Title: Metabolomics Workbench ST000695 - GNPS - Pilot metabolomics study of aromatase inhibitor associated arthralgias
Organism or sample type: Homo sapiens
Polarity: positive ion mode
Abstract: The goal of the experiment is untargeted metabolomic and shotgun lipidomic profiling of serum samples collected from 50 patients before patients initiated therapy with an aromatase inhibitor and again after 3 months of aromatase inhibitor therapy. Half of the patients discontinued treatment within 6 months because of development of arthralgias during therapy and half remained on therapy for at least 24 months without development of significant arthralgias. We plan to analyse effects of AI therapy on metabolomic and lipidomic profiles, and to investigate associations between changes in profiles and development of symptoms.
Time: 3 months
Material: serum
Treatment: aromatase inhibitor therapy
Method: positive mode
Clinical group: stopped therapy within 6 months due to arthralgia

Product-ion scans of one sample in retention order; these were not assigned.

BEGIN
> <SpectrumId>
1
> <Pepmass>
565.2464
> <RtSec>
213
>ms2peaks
565.2426 / 1000, 371.0552 / 628, 509.1848 / 420, 195.0352 / 195, 279.1137 / 112, 329.0009 / 106, 215.1432 / 93, 223.0490 / 78, 547.4833 / 60, 453.1233 / 59,
310.9965 / 45, 116.9683 / 40, 353.0322 / 34, 223.0592 / 30, 377.0856 / 28, 509.2228 / 25, 485.1443 / 24, 57.0722 / 22, 359.0813 / 21, 59.0612 / 20,
335.1826 / 20, 294.9945 / 19, 159.0764 / 18, 453.1057 / 16
END

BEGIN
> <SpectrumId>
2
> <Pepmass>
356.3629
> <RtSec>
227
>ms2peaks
59.0628 / 1000, 298.3113 / 313, 339.3165 / 121, 109.1083 / 92, 253.1418 / 87, 321.2105 / 59, 339.1852 / 40, 177.0854 / 29, 69.0386 / 27
END

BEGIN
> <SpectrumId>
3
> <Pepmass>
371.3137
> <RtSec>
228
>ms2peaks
195.0361 / 1000, 59.0639 / 667, 116.9655 / 613, 312.3225 / 478, 310.9718 / 445, 312.2975 / 255, 268.9456 / 237, 329.0144 / 229, 293.0101 / 185, 147.0654 / 175,
268.2684 / 114, 232.9802 / 55
END

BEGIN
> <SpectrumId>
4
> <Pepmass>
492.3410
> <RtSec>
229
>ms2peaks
475.2998 / 1000, 492.3434 / 866, 195.0363 / 802, 363.1750 / 756, 419.2368 / 427, 307.1076 / 366, 251.0447 / 196, 475.3549 / 133, 116.9680 / 118, 457.3468 / 83,
113.0973 / 78, 419.2722 / 75, 363.3188 / 64, 134.9841 / 44, 251.0656 / 43, 362.1924 / 35, 363.3049 / 29, 411.0854 / 28, 245.1955 / 21
END

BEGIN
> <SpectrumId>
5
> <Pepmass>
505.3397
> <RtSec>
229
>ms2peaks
505.3429 / 1000, 59.0644 / 200, 195.0397 / 66, 337.2155 / 65, 447.3778 / 43, 297.0232 / 35, 503.7343 / 34, 338.2151 / 28, 59.0734 / 27, 133.0643 / 25,
408.3814 / 21, 488.2852 / 19, 133.0863 / 18, 89.0615 / 14
END

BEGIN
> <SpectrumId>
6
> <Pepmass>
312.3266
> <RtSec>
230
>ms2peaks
312.3274 / 1000, 256.2633 / 159, 118.0869 / 149, 295.1916 / 45, 221.1416 / 14, 60.0836 / 14, 277.2040 / 12, 133.0853 / 12, 175.1063 / 11, 295.1574 / 10,
239.1367 / 9, 165.0547 / 9, 57.0733 / 9, 277.2266 / 8, 221.1125 / 7, 195.1693 / 7, 101.0284 / 6, 88.0766 / 5
END

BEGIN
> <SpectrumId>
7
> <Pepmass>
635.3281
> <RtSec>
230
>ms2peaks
635.3254 / 1000, 579.2659 / 254, 523.1973 / 225, 467.1386 / 158, 219.1761 / 74, 361.0960 / 47, 335.1788 / 35, 163.1135 / 32, 417.1674 / 25, 241.1938 / 16,
271.1981 / 15, 195.0402 / 13, 556.4079 / 11, 305.0393 / 11, 495.2232 / 10, 241.0743 / 9, 215.1458 / 9, 205.0510 / 9, 59.0631 / 8, 279.1045 / 8,
573.2774 / 7, 519.0955 / 7, 297.1247 / 5
END

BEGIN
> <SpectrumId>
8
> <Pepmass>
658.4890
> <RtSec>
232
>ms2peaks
658.4901 / 1000, 177.0904 / 256, 459.2604 / 62, 133.0650 / 28, 641.4863 / 15, 598.4262 / 15, 656.4321 / 12, 641.4327 / 8, 133.0837 / 8, 598.3981 / 7
END

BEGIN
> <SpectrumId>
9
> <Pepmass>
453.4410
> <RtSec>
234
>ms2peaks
453.4420 / 1000, 436.3713 / 494, 59.0622 / 388, 259.0612 / 218, 418.3656 / 214, 436.3848 / 203, 418.3396 / 149, 89.0619 / 138, 178.1236 / 130, 59.0718 / 107,
240.1554 / 97, 436.2248 / 87, 299.2566 / 72, 133.0838 / 32, 436.1835 / 29, 240.1761 / 22, 239.1492 / 22, 137.1365 / 16
END

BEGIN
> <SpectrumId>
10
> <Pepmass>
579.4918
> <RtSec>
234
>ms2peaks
561.4878 / 1000, 579.4948 / 800, 417.3616 / 119, 403.3610 / 117, 519.2850 / 117, 523.2002 / 113, 467.1251 / 111, 543.4690 / 107, 59.0656 / 67, 433.3570 / 61,
299.2505 / 51, 279.2268 / 49, 261.2227 / 47, 131.0838 / 46, 195.0422 / 46, 223.0565 / 44, 319.2961 / 39, 435.3454 / 30, 391.1050 / 29, 69.0720 / 24,
121.0947 / 24, 263.2385 / 24, 195.0344 / 20
END

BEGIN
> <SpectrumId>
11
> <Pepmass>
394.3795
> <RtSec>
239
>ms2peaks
59.0628 / 1000, 394.3804 / 492, 377.3253 / 258, 232.9819 / 188, 195.1240 / 165, 150.0347 / 72, 293.0034 / 69, 250.9905 / 58, 149.0189 / 49, 359.2947 / 44,
274.9474 / 39, 133.0865 / 38, 89.0615 / 34, 377.2542 / 32, 377.2360 / 31, 359.2391 / 25
END

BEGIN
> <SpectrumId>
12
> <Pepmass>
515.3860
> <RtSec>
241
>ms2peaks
515.3860 / 1000, 59.0620 / 140, 195.0404 / 86, 100.1153 / 54, 237.0811 / 46, 471.3173 / 39, 455.2302 / 38, 479.1273 / 26, 471.3541 / 13
END

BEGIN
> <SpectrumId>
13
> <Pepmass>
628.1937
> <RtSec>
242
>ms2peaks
371.1017 / 1000, 355.0707 / 904, 628.1982 / 510, 445.1246 / 269, 223.0638 / 220, 429.0895 / 202, 266.9982 / 177, 341.0164 / 143, 281.0518 / 138, 297.0815 / 60,
593.1658 / 60, 285.0097 / 57, 611.3188 / 53, 611.1737 / 37, 593.1359 / 36, 207.0318 / 35, 265.0223 / 30, 611.4007 / 27, 389.0955 / 24, 241.0783 / 24,
363.1713 / 23
END

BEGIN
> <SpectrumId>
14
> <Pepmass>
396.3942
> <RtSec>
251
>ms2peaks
59.0634 / 1000, 149.0238 / 728, 396.3927 / 344, 379.2109 / 237, 249.0727 / 199, 261.1506 / 174, 101.0624 / 84, 379.2434 / 62, 361.3096 / 45, 351.2402 / 45,
195.0316 / 45, 113.1318 / 42, 245.1689 / 37, 71.0859 / 20
END

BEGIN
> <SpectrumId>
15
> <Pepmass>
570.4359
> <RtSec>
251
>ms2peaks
570.4380 / 1000, 177.0922 / 447, 553.4860 / 157, 489.4647 / 130, 371.2076 / 86, 517.4619 / 72, 133.0654 / 53, 535.4970 / 39, 371.2306 / 39, 177.1124 / 37,
535.4606 / 30, 133.0859 / 15, 489.4394 / 15, 489.4896 / 15
END

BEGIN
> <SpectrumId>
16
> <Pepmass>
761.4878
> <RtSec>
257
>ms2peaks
761.4844 / 1000, 219.1743 / 952, 744.4617 / 122, 179.1040 / 48, 688.3694 / 48, 632.3292 / 38, 184.0711 / 30, 203.1432 / 22
END

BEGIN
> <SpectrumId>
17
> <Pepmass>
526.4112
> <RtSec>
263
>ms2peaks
526.4174 / 1000, 177.0914 / 669, 327.1835 / 246, 509.4049 / 82, 133.0644 / 77, 133.0857 / 38, 195.0344 / 20, 89.0589 / 19, 406.2283 / 17, 491.4607 / 17,
87.0469 / 14
END

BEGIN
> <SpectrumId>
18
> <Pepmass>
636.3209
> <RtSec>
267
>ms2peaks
619.2953 / 1000, 589.2834 / 115, 636.3279 / 103, 442.0030 / 26, 117.0107 / 22
END

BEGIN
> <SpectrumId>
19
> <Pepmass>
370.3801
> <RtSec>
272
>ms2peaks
370.3817 / 1000, 59.0629 / 765, 325.3295 / 629, 353.3372 / 88, 353.3077 / 83, 324.3205 / 65, 312.3213 / 63, 353.3634 / 52, 325.2916 / 45, 227.1227 / 44,
227.1354 / 42, 335.2922 / 40, 208.1775 / 36, 133.0863 / 35, 325.2765 / 35, 335.3155 / 25, 212.2357 / 24, 353.2748 / 21, 352.2527 / 21, 329.2236 / 20,
296.3083 / 19, 353.2268 / 16, 353.2463 / 16, 195.0322 / 15, 123.1260 / 15
END

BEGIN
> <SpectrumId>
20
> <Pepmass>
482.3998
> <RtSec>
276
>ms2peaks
177.0912 / 1000, 482.4053 / 836, 283.1733 / 369, 133.0662 / 284, 465.3766 / 249, 283.1565 / 227, 441.2994 / 171, 133.0875 / 96, 283.0476 / 88, 465.3526 / 88,
89.0619 / 71, 283.1925 / 49, 441.2784 / 49, 101.0599 / 49, 400.2674 / 47, 177.1165 / 34, 144.1037 / 28, 360.3106 / 22, 145.1076 / 21, 133.1006 / 20
END

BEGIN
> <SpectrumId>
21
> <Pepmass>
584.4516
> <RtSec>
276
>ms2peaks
584.4540 / 1000, 177.0915 / 474, 371.2081 / 122, 372.0564 / 50, 133.0628 / 33, 567.4599 / 33, 390.0655 / 27, 195.0399 / 25, 372.0470 / 24, 196.0408 / 23,
567.4352 / 23, 315.1779 / 14, 195.0295 / 14, 389.0471 / 13, 371.0688 / 12
END

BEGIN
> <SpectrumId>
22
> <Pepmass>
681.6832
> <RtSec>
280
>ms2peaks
344.3508 / 1000, 621.3099 / 587, 664.4618 / 198, 59.0619 / 113, 608.3875 / 75, 619.3904 / 34, 60.0669 / 32, 343.3523 / 31, 344.3850 / 26
END

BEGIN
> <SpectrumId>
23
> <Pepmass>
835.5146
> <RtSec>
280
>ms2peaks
818.5021 / 1000, 762.4298 / 710, 219.1749 / 406, 818.4679 / 344, 418.1610 / 271, 706.3534 / 261, 706.3940 / 206, 417.1556 / 193, 650.3124 / 167, 544.2659 / 125,
593.2594 / 124, 510.1943 / 115, 775.4950 / 101, 594.2769 / 101, 364.1480 / 97, 419.1621 / 94, 404.1526 / 88, 280.0931 / 77, 566.2556 / 69, 280.1078 / 57,
593.2790 / 53, 582.3177 / 53, 498.2595 / 49, 220.1771 / 47, 418.1452 / 45, 386.1592 / 43, 818.5434 / 42, 203.1425 / 42
END

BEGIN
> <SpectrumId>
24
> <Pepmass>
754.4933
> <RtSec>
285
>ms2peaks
417.1609 / 1000, 754.5035 / 258, 737.2470 / 195, 698.1978 / 133, 59.0639 / 111, 671.1604 / 100, 737.2729 / 93, 698.1677 / 62, 719.4489 / 60, 338.3403 / 41
END

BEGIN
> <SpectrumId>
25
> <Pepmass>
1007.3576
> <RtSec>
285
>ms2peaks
1007.3516 / 1000, 895.2382 / 439, 951.2968 / 244, 479.0806 / 35, 951.3686 / 12
END

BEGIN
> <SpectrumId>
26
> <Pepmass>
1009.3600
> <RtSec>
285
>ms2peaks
1009.3560 / 1000, 897.2320 / 346, 953.3046 / 193, 389.0618 / 72, 953.2674 / 70, 481.0810 / 66, 371.0535 / 64, 815.3498 / 43, 896.2438 / 34, 195.0368 / 33,
897.1786 / 19, 621.3171 / 13, 952.2894 / 10, 994.8915 / 8, 896.2266 / 7
END

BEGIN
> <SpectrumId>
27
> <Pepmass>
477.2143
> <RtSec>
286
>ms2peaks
417.1602 / 1000, 335.1762 / 490, 361.0972 / 364, 279.1117 / 309, 271.2074 / 201, 223.0551 / 156, 215.1427 / 107, 305.0300 / 104, 159.0817 / 73, 243.1741 / 46,
213.1620 / 36, 305.0456 / 35, 460.2667 / 22, 147.1183 / 21, 213.1786 / 21
END

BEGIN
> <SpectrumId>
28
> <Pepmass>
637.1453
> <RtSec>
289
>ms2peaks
621.3108 / 1000, 509.1865 / 218, 565.2444 / 199, 453.1227 / 37, 335.1895 / 35, 279.1238 / 35, 622.3181 / 32, 581.2341 / 29
END

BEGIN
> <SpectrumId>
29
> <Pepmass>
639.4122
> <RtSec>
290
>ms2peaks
622.3134 / 1000, 566.2509 / 477, 510.1889 / 354, 509.1859 / 237, 454.1275 / 144, 336.1821 / 137, 565.2491 / 137, 335.1784 / 110, 453.1241 / 110, 279.1156 / 95,
621.3122 / 85, 272.2102 / 84, 280.1190 / 80, 223.0525 / 75, 271.2070 / 67, 623.9490 / 65, 224.0561 / 48, 620.3212 / 38, 215.1438 / 31, 398.0655 / 30,
624.1431 / 30, 397.0621 / 28, 623.7346 / 28, 623.3625 / 26, 216.1472 / 25, 624.3287 / 25, 434.1597 / 24
END

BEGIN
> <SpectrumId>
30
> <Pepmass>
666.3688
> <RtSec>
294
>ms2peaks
621.3105 / 1000, 666.3680 / 906, 509.1844 / 110, 565.2487 / 82, 453.1225 / 28, 433.1545 / 26, 335.1768 / 23
END
